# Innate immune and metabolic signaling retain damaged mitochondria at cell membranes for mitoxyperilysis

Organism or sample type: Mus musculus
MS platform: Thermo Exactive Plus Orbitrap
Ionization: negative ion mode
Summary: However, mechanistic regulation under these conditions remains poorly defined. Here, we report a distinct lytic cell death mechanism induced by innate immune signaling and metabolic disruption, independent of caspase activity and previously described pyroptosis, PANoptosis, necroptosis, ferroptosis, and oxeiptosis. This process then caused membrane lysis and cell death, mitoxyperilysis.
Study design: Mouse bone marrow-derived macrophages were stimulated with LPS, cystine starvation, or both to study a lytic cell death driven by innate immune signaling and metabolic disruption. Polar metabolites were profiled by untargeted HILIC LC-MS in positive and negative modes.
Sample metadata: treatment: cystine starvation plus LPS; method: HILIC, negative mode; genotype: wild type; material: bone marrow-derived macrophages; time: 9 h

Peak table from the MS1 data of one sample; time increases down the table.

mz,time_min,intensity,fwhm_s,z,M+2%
61.9929,7.01,3.0e4,32,-,-
199.1701,7.01,2.9e4,50,-,-
165.8943,7.05,2.9e5,52,-,-
79.9569,7.05,3.8e4,27,-,-
185.0123,7.09,8.1e4,32,-,-
80.9088,7.09,7.8e4,7,-,-
80.9247,7.09,6.0e4,15,-,-
61.9827,7.09,4.4e4,15,-,-
61.9931,7.09,3.7e4,20,-,-
136.8773,7.09,3.3e4,35,-,-
220.7664,7.13,6.1e4,15,-,-
78.9252,7.13,3.3e4,20,-,-
160.8429,7.17,7.7e5,12,-,-
169.8495,7.17,5.8e5,22,-,-
180.8268,7.17,4.9e5,15,-,-
158.8449,7.17,3.7e5,12,-,-
162.8408,7.17,3.6e5,12,-,-
163.8964,7.17,2.9e5,50,-,-
126.9358,7.17,2.8e5,12,-,-
82.9457,7.17,2.7e5,10,-,-
128.9329,7.17,1.4e5,15,-,-
165.0225,7.17,1.3e5,25,-,-
84.9428,7.17,1.2e5,15,-,-
315.9737,7.17,1.1e5,15,-,-
248.9728,7.17,1.1e5,176,-,-
175.8714,7.17,1.0e5,12,-,-
248.7673,7.17,9.9e4,15,-,-
179.8673,7.17,9.7e4,12,-,-
224.7623,7.17,8.9e4,20,-,-
286.7304,7.17,7.2e4,12,-,-
317.9717,7.17,6.9e4,12,-,-
200.9861,7.17,6.9e4,102,-,-
218.8958,7.17,6.2e4,15,-,-
284.7326,7.17,5.6e4,15,-,-
313.9755,7.17,4.8e4,15,-,-
198.7986,7.17,4.6e4,12,-,-
373.6063,7.17,4.5e4,12,-,-
246.7693,7.17,4.5e4,15,-,-
303.6808,7.17,4.1e4,10,-,-
301.6828,7.17,3.6e4,15,-,-
305.6787,7.17,3.4e4,10,-,-
181.8421,7.17,3.2e4,12,-,-
375.6045,7.17,3.2e4,10,-,-
216.8978,7.17,2.8e4,12,-,-
62.0005,7.17,2.7e4,15,-,-
184.8227,7.21,4.4e5,15,-,-
167.8514,7.21,3.8e5,20,-,-
178.8440,7.21,3.4e5,12,-,-
180.8420,7.21,2.9e5,15,-,-
177.8694,7.21,2.1e5,12,-,-
171.8475,7.21,1.5e5,25,-,-
222.7645,7.21,1.1e5,20,-,-
78.9370,7.21,7.8e4,10,-,-
80.9356,7.21,7.6e4,12,-,-
250.7655,7.21,7.2e4,15,-,-
80.9088,7.21,6.8e4,17,-,-
179.8443,7.21,5.2e4,12,-,-
78.8999,7.21,3.8e4,25,-,-
346.9796,7.21,3.8e4,12,-,-
76.9938,7.21,3.5e4,12,-,-
82.9913,7.21,3.4e4,12,-,-
205.9004,7.21,3.3e4,10,-,-
141.9144,7.21,3.0e4,22,-,-
78.9287,7.21,2.8e4,10,-,-
80.9018,7.21,2.6e4,12,-,-
194.0126,7.25,9.4e4,17,-,-
78.9111,7.25,7.3e4,22,-,-
80.8971,7.25,3.7e4,15,-,-
80.9234,7.25,3.4e4,22,-,-
78.9264,7.25,3.2e4,12,-,-
80.9261,7.25,3.0e4,7,-,-
78.9084,7.25,2.8e4,15,-,-
199.0280,7.25,2.7e4,25,-,-
819.5209,7.30,4.2e4,12,-,-
281.0591,7.34,8.9e4,22,2,-
159.0662,7.38,1.3e5,22,1,-
194.0126,7.38,9.2e4,22,-,-
151.0432,7.38,5.4e4,17,-,-
178.8153,7.38,5.0e4,12,-,-
773.5373,7.42,2.4e5,15,1,11
116.9343,7.42,1.8e5,149,-,-
170.9968,7.42,1.7e5,87,-,-
167.0018,7.42,1.2e5,27,-,-
745.5045,7.42,5.7e4,13,1,-
771.5219,7.42,3.0e4,15,1,-
153.9816,7.46,5.3e5,69,1,3
129.0920,7.46,1.5e5,22,1,-
143.1076,7.46,8.5e4,37,1,-
80.9649,7.46,8.0e4,37,-,-
314.0251,7.46,6.1e4,17,2,-
747.5204,7.46,6.1e4,15,1,-
157.1233,7.50,2.1e5,37,1,-
115.0764,7.50,1.4e5,22,1,-
143.0713,7.59,1.3e5,12,-,-
227.2014,7.59,3.7e4,40,-,-
168.0135,7.59,3.4e4,40,-,-
167.0212,7.59,3.4e4,32,-,-
199.1338,7.59,2.7e4,30,-,-
255.2327,7.63,6.6e5,35,1,-
283.2639,7.63,5.3e5,37,1,-
171.1389,7.63,1.1e5,35,-,-
137.0276,7.63,8.1e4,55,-,-
143.0348,7.63,8.0e4,15,-,-
473.2176,7.63,6.2e4,32,-,-
60.0167,7.63,5.6e4,25,-,-
79.9570,7.63,5.6e4,35,-,-
179.0712,7.63,3.9e4,32,-,-
199.1701,7.63,3.5e4,35,-,-
185.1544,7.63,3.2e4,40,-,-
341.1967,7.63,3.1e4,35,-,-
241.2170,7.63,2.7e4,37,-,-
241.9961,7.67,7.6e5,20,2,-
242.9943,7.67,2.4e5,17,2,-
281.2482,7.67,7.8e4,37,1,-
169.0506,7.67,3.3e4,10,-,-
141.0169,7.71,1.8e5,27,-,-
214.0330,7.71,4.9e4,15,-,-
185.1181,7.71,4.9e4,32,-,-
61.9826,7.71,4.2e4,22,-,-
178.0178,7.71,3.2e4,37,-,-
155.0348,7.71,3.0e4,15,-,-
139.9750,7.71,2.8e4,50,-,-
169.0870,7.75,9.2e5,22,1,-
171.1026,7.75,3.3e5,25,1,-
101.0607,7.75,2.8e5,22,-,-
196.0283,7.75,1.2e5,32,-,-
158.0610,7.75,1.0e5,32,-,-
187.0142,7.75,8.3e4,15,-,-
303.2326,7.75,4.9e4,40,-,-
211.0585,7.75,4.7e4,17,-,-
213.9966,7.75,4.6e4,27,-,-
149.0606,7.75,4.4e4,45,-,-
158.9389,7.75,3.9e4,65,-,-
61.9928,7.75,3.9e4,22,-,-
155.0017,7.75,3.0e4,30,-,-
118.9904,7.79,1.3e5,15,-,-
145.0505,7.79,1.0e5,17,-,-
127.0401,7.79,5.6e4,20,-,-
183.0331,7.79,5.4e4,67,-,-
265.0745,7.79,5.0e4,32,-,-
96.9600,7.79,4.1e4,50,-,-
313.2380,7.79,4.1e4,12,-,-
212.9790,7.79,3.8e4,87,-,-
61.0176,7.79,3.8e4,25,-,-
120.9875,7.79,3.3e4,10,-,-
267.0902,7.79,2.9e4,55,-,-
72.9927,7.79,2.9e4,62,-,-
151.0167,7.83,3.1e5,17,-,-
87.0085,7.83,2.3e5,45,-,-
153.0137,7.83,8.6e4,17,-,-
157.0869,7.83,6.3e4,22,-,-
239.0592,7.83,5.5e4,64,-,-
73.0291,7.83,4.0e4,25,-,-
155.0209,7.83,2.9e4,25,-,-
146.9659,7.88,3.8e5,52,-,-
216.9809,7.88,1.5e5,104,1,-
87.0449,7.88,7.4e4,32,-,-
116.9724,7.88,7.0e4,25,-,-
353.0486,7.88,6.9e4,17,1,-
164.0352,7.88,5.3e4,17,-,-
140.0100,7.88,5.2e4,35,-,-
419.2564,7.88,3.7e4,10,-,-
88.0038,7.88,3.5e4,37,-,-
248.0797,7.88,3.1e4,37,-,-
183.1025,7.92,5.1e4,25,-,-
278.1160,7.92,3.7e4,57,-,-
183.9998,7.96,1.2e5,35,-,-
94.9949,8.00,5.4e4,25,-,-
136.8630,8.00,5.1e4,25,-,-
217.1079,8.00,4.7e4,15,-,-
287.0710,8.00,3.0e4,113,-,-
121.0295,8.04,7.5e5,69,1,-
215.0513,8.04,4.9e5,54,1,-
213.0555,8.04,7.6e4,67,1,-
158.8708,8.04,6.1e4,62,-,-
112.9993,8.04,3.8e4,69,-,-
191.1076,8.04,3.0e4,59,-,-
173.0454,8.08,4.6e4,50,-,-
141.0557,8.08,3.8e4,25,-,-
172.9986,8.08,3.6e4,20,-,-
747.5202,8.13,2.3e5,12,1,8
482.2942,8.13,5.7e4,15,1,-
745.5046,8.13,4.7e4,15,1,-
775.5539,8.13,4.4e4,22,1,-
125.9002,8.17,3.1e5,81,-,-
144.0455,8.17,2.3e5,67,-,-
233.0275,8.17,1.8e5,94,-,-
159.0298,8.17,1.3e5,32,-,-
271.2275,8.17,2.7e4,79,-,-
123.9021,8.21,5.5e5,96,-,-
184.0801,8.21,1.0e5,7,-,-
152.0022,8.21,6.5e4,79,-,-
71.0498,8.29,1.4e5,22,-,-
71.0134,8.29,1.1e5,35,-,-
261.0223,8.29,1.1e5,20,1,-
197.0606,8.29,3.4e4,45,-,-
501.2159,8.29,3.2e4,15,-,-
234.0767,8.29,3.1e4,12,-,-
69.0341,8.29,2.9e4,27,-,-
426.3409,8.33,1.4e5,32,1,-
